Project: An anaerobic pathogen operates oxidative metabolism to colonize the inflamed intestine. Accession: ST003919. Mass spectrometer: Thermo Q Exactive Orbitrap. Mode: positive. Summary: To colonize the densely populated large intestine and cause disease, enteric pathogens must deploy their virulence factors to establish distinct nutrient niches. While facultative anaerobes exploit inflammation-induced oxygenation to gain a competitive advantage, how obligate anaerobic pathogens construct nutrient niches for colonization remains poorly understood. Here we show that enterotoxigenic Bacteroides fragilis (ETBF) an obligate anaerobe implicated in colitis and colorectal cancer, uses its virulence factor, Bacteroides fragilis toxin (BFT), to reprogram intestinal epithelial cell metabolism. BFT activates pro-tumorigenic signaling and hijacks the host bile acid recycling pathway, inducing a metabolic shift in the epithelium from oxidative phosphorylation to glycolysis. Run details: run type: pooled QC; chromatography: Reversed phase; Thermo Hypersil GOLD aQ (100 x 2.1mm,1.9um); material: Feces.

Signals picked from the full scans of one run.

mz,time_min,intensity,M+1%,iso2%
671.3596,6.36,1.3e6,76,-
373.2445,6.36,8.8e5,-,-
287.1390,6.36,4.4e5,-,-
245.1860,6.39,2.1e6,-,-
320.1241,6.39,1.1e6,16,-
510.2544,6.39,8.2e5,-,-
263.1027,6.39,4.6e5,-,-
306.1184,6.39,4.4e5,-,-
433.1972,6.39,4.3e5,14,-
418.7061,6.41,1.3e6,-,-
511.7629,6.41,1.1e6,-,-
660.2261,6.41,6.0e5,-,-
344.1451,6.41,4.9e5,-,-
231.1129,6.44,8.8e5,-,-
263.1391,6.44,4.3e5,-,-
227.1279,6.46,2.5e6,-,-
493.2810,6.46,1.2e6,-,-
244.1544,6.46,9.5e5,-,-
324.1111,6.46,9.2e5,-,-
209.1174,6.46,4.6e5,-,-
375.2009,6.46,3.0e5,-,-
302.2075,6.49,6.3e5,-,-
288.1918,6.51,1.0e6,-,-
451.2533,6.51,8.9e5,43,-
345.2129,6.51,7.5e5,17,-
327.1705,6.51,7.0e5,-,-
506.3088,6.54,1.9e6,-,-
360.2129,6.54,1.4e6,17,-
318.2023,6.54,1.1e6,-,-
332.2180,6.54,7.1e5,-,-
346.1973,6.54,5.7e5,-,-
474.2515,6.54,5.6e5,-,-
358.2085,6.54,4.7e5,-,-
401.2032,6.54,4.5e5,20,-
496.7380,6.54,3.6e5,61,-
363.7289,6.56,9.7e5,35,-
359.2289,6.56,4.6e5,-,-
372.2186,6.56,3.0e5,-,-
328.2230,6.59,5.8e5,21,-
243.1340,6.59,3.9e5,-,-
